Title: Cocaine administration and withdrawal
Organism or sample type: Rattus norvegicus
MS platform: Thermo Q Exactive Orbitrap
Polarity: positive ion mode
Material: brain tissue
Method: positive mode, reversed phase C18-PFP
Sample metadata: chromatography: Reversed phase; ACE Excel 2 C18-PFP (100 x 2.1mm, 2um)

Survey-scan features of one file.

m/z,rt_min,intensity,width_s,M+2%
618.9,2.59,3.2e4,3,-
777.6,2.59,3.2e4,2,-
774.7,2.59,3.0e4,4,-
670.4,2.59,2.7e4,4,-
816.1,2.59,2.6e4,2,-
531.6,2.60,1.0e5,4,-
302.0,2.60,5.6e4,3,-
721.1,2.60,4.0e4,3,-
777.1,2.60,3.7e4,2,-
291.3,2.60,3.5e4,2,-
790.5,2.60,3.4e4,3,-
431.1,2.60,3.4e4,2,-
617.8,2.60,3.3e4,3,-
773.7,2.60,3.2e4,3,-
796.6,2.60,2.6e4,4,-
758.4,2.60,2.6e4,2,-
592.4,2.61,8.1e4,3,-
481.1,2.61,7.6e4,3,-
720.5,2.61,7.5e4,3,-
756.6,2.61,6.0e4,4,-
316.0,2.61,5.5e4,3,-
652.4,2.61,5.4e4,3,-
398.7,2.61,4.2e4,4,-
604.7,2.61,3.1e4,3,-
217.1,2.62,8.0e4,5,-
647.9,2.62,6.5e4,2,-
399.0,2.62,6.4e4,4,-
432.4,2.62,5.5e4,2,-
583.6,2.62,4.3e4,3,-
709.6,2.62,3.2e4,1,-
763.4,2.62,3.0e4,2,-
318.1,2.62,2.6e4,3,-
755.3,2.62,5.2e4,3,-
158.2,2.62,3.8e4,3,-
216.1,2.62,2.7e4,5,-
711.9,2.63,7.2e4,3,-
333.2,2.63,7.1e4,2,-
453.7,2.63,5.2e4,4,-
509.8,2.63,3.6e4,2,-
631.2,2.63,3.5e4,2,-
311.3,2.64,7.1e4,2,-
717.5,2.64,6.7e4,3,-
755.8,2.64,4.7e4,2,-
830.9,2.64,4.4e4,2,-
956.2,2.64,4.3e4,2,-
312.3,2.64,3.9e4,3,-
900.0,2.64,3.2e4,2,-
195.1,2.64,8.2e4,8,-
775.3,2.64,5.6e4,2,-
816.9,2.64,5.1e4,2,-
803.0,2.64,5.1e4,2,-
514.8,2.64,3.3e4,3,-
424.2,2.64,2.9e4,3,-
534.6,2.64,2.9e4,3,-
228.2,2.64,2.9e4,7,-
725.0,2.65,8.2e4,3,-
568.4,2.65,5.1e4,3,-
413.3,2.65,4.1e4,2,-
681.0,2.65,3.5e4,3,-
467.3,2.65,3.4e4,3,-
966.2,2.65,3.0e4,2,-
872.1,2.65,2.8e4,3,-
601.2,2.65,2.7e4,4,-
580.3,2.66,8.4e4,2,-
724.8,2.66,6.1e4,4,-
349.3,2.66,4.3e4,2,-
523.4,2.66,4.3e4,2,-
587.0,2.66,4.3e4,2,-
327.2,2.66,4.2e4,2,-
622.7,2.66,4.1e4,5,-
160.2,2.66,3.0e4,7,-
784.8,2.66,1.2e5,2,-
524.1,2.66,1.1e5,2,-
526.2,2.66,7.6e4,2,-
627.4,2.66,6.4e4,3,-
527.0,2.66,4.8e4,2,-
681.4,2.66,4.2e4,2,-
162.1,2.66,4.0e4,7,-
836.2,2.66,2.9e4,3,-
535.9,2.66,2.6e4,4,-
209.1,2.67,1.3e5,2,-
834.7,2.67,6.2e4,3,-
295.2,2.67,5.8e4,2,-
502.4,2.67,4.6e4,3,-
530.0,2.67,3.5e4,2,-
903.8,2.67,2.6e4,4,-
375.1,2.68,7.5e4,2,-
210.0,2.68,3.9e4,5,-
182.0,2.68,3.5e4,8,-
224.1,2.68,4.3e4,4,-
765.2,2.68,4.0e4,2,-
173.1,2.68,3.5e4,8,-
129.2,2.68,3.3e4,21,-
403.3,2.69,4.2e4,3,-
451.2,2.69,2.9e4,2,-
404.3,2.69,2.7e4,2,-
751.6,2.70,8.8e4,3,-
558.3,2.70,3.8e4,2,-
165.0,2.70,3.4e4,6,-
598.1,2.70,9.1e4,3,-
